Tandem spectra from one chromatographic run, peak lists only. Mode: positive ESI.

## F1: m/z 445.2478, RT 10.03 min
M/Z intensity
143.009 84
199.073 94
225.082 96
295.195 62
299.134 63
299.160 287
300.159 97
399.210 150
399.251 714
400.251 316
401.262 186
443.295 229
443.335 615
445.241 1000

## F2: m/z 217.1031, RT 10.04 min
M/Z intensity
80.949 175
90.976 144
174.954 42
176.116 44
192.963 46
217.105 1000

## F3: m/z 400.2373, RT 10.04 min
M/Z intensity
83.088 71
98.985 68
101.097 282
143.010 101
199.073 726
200.078 95
243.100 63
299.163 1000
300.164 128

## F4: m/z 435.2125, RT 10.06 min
M/Z intensity
98.984 1000
115.077 51
116.994 61
321.146 159
322.149 47
435.210 193

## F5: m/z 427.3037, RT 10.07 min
M/Z intensity
90.976 119
115.074 73
140.973 41
173.127 42
258.886 75
267.159 47
283.261 67
341.184 39
369.221 42
378.917 52
380.895 45
425.194 41
425.285 59
427.305 1000

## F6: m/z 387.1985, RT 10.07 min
M/Z intensity
169.034 58
260.137 50
277.000 77
283.154 58
331.088 61
341.195 323
343.390 74
359.199 63
370.284 61
385.128 69
385.223 101
385.256 399
385.289 421
387.196 1000

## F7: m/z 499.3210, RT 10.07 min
M/Z intensity
87.040 77
87.057 53
101.071 1000
102.077 85
165.056 42
233.179 47
237.084 53
299.173 45
365.159 63
399.242 102
411.278 80
457.271 80
457.349 205
497.279 50

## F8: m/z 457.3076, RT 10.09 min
M/Z intensity
101.056 688
202.102 644
287.006 1000
310.806 622
331.185 666
351.213 644
392.985 733
399.278 688
411.271 711
421.009 666
438.405 600
454.333 622
455.196 666
455.316 956

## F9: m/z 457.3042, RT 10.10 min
M/Z intensity
80.948 333
177.113 430
226.956 542
289.156 417
291.079 389
295.192 430
315.182 319
381.802 305
388.119 347
409.120 305
411.271 1000
413.225 333
426.025 430
455.337 583

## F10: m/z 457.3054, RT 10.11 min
M/Z intensity
80.948 578
89.062 562
90.975 453
96.090 516
189.015 547
190.894 531
204.918 453
288.164 406
289.139 437
316.220 469
431.838 422
454.502 453
455.214 1000
455.347 516

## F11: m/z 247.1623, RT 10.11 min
M/Z intensity
124.088 1000
124.135 45
125.091 101
148.091 49
165.114 67
206.138 44

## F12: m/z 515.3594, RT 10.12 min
M/Z intensity
82.946 43
119.090 37
176.065 37
209.124 46
256.264 56
284.275 43
349.191 37
468.362 39
469.322 45
512.410 53
513.342 82
513.426 82
513.513 64
515.352 1000

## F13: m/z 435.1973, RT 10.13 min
M/Z intensity
98.985 1000
321.143 228

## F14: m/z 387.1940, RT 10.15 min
M/Z intensity
80.947 127
147.107 80
232.207 93
263.159 120
283.163 103
309.167 100
324.328 87
338.346 80
341.189 183
342.192 147
380.981 97
385.213 167
385.258 1000
385.287 630

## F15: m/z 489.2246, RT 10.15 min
M/Z intensity
150.162 45
221.054 49
254.998 52
284.811 56
320.970 47
323.053 50
356.239 43
362.949 43
400.256 60
421.232 1000
422.245 134
486.345 68
487.246 45
487.358 763

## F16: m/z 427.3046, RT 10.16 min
M/Z intensity
90.978 126
101.095 65
115.076 229
144.015 55
224.988 67
226.944 45
229.192 47
263.060 49
305.138 53
357.154 55
381.313 53
425.272 71
425.328 43
427.302 1000

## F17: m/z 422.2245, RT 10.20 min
M/Z intensity
146.982 523
203.048 123
221.056 388
321.145 1000
322.145 108

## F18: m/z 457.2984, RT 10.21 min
M/Z intensity
90.973 400
101.069 653
115.072 560
151.074 387
199.096 560
218.919 387
299.164 374
307.177 427
311.307 427
338.887 574
399.259 760
412.983 467
415.200 374
455.337 1000

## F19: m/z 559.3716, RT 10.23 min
M/Z intensity
87.046 255
268.204 163
273.233 149
321.136 207
362.850 183
421.237 1000
422.241 163
457.276 312
473.231 188
515.321 529
556.390 221
556.917 188
557.379 197
557.446 163

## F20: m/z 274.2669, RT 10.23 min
M/Z intensity
80.950 1000
256.267 553

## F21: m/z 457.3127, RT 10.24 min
M/Z intensity
77.006 681
80.950 574
90.975 574
115.075 511
121.101 766
184.136 893
253.177 681
255.121 511
288.939 595
338.137 532
397.267 1000
437.343 489
455.253 745
455.328 809

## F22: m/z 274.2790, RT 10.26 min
M/Z intensity
88.075 81
102.079 92
106.087 98
107.046 89
148.934 49
214.139 66
215.066 52
217.204 58
256.263 58
274.277 1000

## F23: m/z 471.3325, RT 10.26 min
M/Z intensity
175.133 46
269.005 72
275.201 48
301.071 37
308.914 37
352.972 45
382.733 37
386.372 52
401.189 69
415.244 43
459.390 58
469.308 45
469.379 61
471.329 1000

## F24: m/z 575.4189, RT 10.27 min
M/Z intensity
136.008 115
184.886 103
186.972 115
264.183 96
281.044 96
284.265 96
357.241 115
360.889 103
409.112 109
514.994 125
527.359 99
566.882 103
573.362 506
575.414 1000

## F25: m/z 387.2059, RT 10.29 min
M/Z intensity
80.948 141
175.986 176
220.187 204
251.030 204
296.335 282
301.108 197
319.001 225
341.150 127
341.198 289
345.243 190
365.119 239
385.181 134
385.257 1000
385.284 697

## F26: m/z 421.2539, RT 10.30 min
M/Z intensity
146.982 623
164.990 52
203.047 141
221.056 427
222.059 46
241.179 63
321.145 1000
322.147 116
323.156 50

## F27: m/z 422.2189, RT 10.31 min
M/Z intensity
146.982 523
164.990 45
203.047 156
221.056 394
321.145 1000
322.143 120

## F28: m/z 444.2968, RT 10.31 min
M/Z intensity
89.064 143
107.971 165
225.987 104
240.172 158
243.950 183
299.164 222
332.972 122
341.191 197
357.183 147
377.109 136
377.221 107
394.881 122
399.253 1000
400.247 455

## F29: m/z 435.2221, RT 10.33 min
M/Z intensity
85.101 41
98.984 1000
115.076 99
116.993 76
146.986 89
235.036 46
321.142 594
322.145 59
414.974 43
433.268 41
433.320 46

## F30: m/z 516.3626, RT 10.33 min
M/Z intensity
87.043 465
90.976 482
101.076 607
122.096 786
215.026 536
262.229 589
298.967 572
311.134 786
317.220 1000
347.036 482
364.120 625
457.343 482
479.327 679
496.971 536

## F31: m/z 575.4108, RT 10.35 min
M/Z intensity
80.952 74
122.102 67
370.185 90
409.217 61
421.245 76
518.367 61
527.295 103
528.361 119
532.996 76
571.428 74
572.431 117
573.362 503
573.412 115
575.411 1000

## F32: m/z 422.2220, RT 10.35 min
M/Z intensity
141.087 47
146.982 546
203.047 122
221.056 550
321.143 1000
322.150 178

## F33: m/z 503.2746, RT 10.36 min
M/Z intensity
101.067 280
102.074 191
162.049 204
164.160 191
201.131 197
209.042 204
321.141 286
457.278 1000
460.997 255
485.334 216
501.023 306
501.240 229
501.270 325
501.345 821

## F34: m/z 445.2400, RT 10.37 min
M/Z intensity
143.017 59
144.939 54
176.998 47
199.077 74
289.184 46
299.162 204
338.981 44
377.222 52
379.004 62
385.178 46
399.249 770
400.252 281
443.334 596
445.243 1000

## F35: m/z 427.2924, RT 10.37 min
M/Z intensity
80.947 612
90.977 633
162.999 449
200.125 367
234.061 408
234.994 694
261.074 510
293.168 408
362.980 429
386.985 531
424.244 469
425.017 449
425.241 510
425.278 1000

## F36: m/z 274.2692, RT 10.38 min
M/Z intensity
81.069 755
88.075 622
138.903 533
146.097 667
178.066 711
200.978 445
204.983 467
207.061 578
217.046 533
242.144 1000

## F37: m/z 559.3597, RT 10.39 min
M/Z intensity
87.045 240
91.974 165
123.121 145
124.087 215
158.119 145
175.124 155
221.054 210
421.231 1000
422.233 265
515.209 160
515.324 290
537.870 160
556.433 405
557.375 525

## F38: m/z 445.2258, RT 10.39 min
M/Z intensity
185.134 125
192.934 116
199.073 272
295.179 112
299.158 241
377.218 125
378.199 116
399.251 758
400.248 482
402.971 129
443.208 125
443.241 156
443.298 620
443.334 1000

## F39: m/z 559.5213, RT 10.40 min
M/Z intensity
87.043 48
99.086 58
124.088 40
158.947 41
163.006 46
166.135 48
177.114 42
391.000 40
421.226 206
515.320 133
556.373 62
556.416 58
557.437 139
559.519 1000

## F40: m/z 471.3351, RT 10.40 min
M/Z intensity
80.948 56
90.978 49
101.075 45
127.104 54
134.082 70
213.218 45
303.139 63
305.081 67
369.155 58
399.269 45
469.220 90
469.273 58
469.311 76
471.333 1000

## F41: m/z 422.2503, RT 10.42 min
M/Z intensity
141.090 96
146.982 568
203.043 95
221.057 491
321.144 1000
322.145 151

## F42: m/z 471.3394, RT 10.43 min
M/Z intensity
85.100 461
104.990 480
138.905 1000
233.016 558
289.092 538
399.241 519
401.289 538
419.453 577
425.290 538
451.368 692
466.524 500
468.294 808
468.991 558
469.249 635

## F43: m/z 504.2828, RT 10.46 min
M/Z intensity
80.055 234
247.209 188
305.013 194
357.185 234
399.247 251
435.207 274
437.198 834
457.276 543
490.146 291
492.399 188
493.340 194
501.372 429
502.330 446
504.290 1000

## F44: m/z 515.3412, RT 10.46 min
M/Z intensity
80.947 1000
90.978 418
114.128 373
136.049 492
223.005 567
236.886 448
252.876 731
409.763 477
427.270 448
448.973 463
499.231 582
512.510 582
513.101 418
513.364 418

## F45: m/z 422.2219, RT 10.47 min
M/Z intensity
146.982 549
203.046 117
221.055 282
321.143 1000
322.148 125

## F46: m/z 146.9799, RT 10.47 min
M/Z intensity
122.963 100
123.964 1000
133.960 214
146.981 235

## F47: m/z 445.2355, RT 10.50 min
M/Z intensity
107.958 64
234.979 51
256.978 84
268.087 56
299.165 214
300.161 57
364.974 57
399.253 617
400.233 59
401.246 54
443.191 63
443.297 186
443.335 481
445.242 1000

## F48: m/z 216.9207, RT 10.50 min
M/Z intensity
80.948 1000
82.946 540
134.070 420
148.982 320
214.119 440
215.125 680
216.922 860

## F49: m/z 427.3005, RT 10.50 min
M/Z intensity
90.977 31
115.076 73
161.015 45
163.000 37
187.047 61
187.157 39
212.237 36
259.102 58
407.168 42
407.351 40
424.936 39
425.040 37
425.199 40
427.304 1000

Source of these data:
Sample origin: Homo sapiens
MS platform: maXis impact HD
Extract: 90% ethanol-water
Method: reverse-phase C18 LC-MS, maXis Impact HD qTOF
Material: stool (fecal swab)
Data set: American Gut Phase 1 - Metabolomics
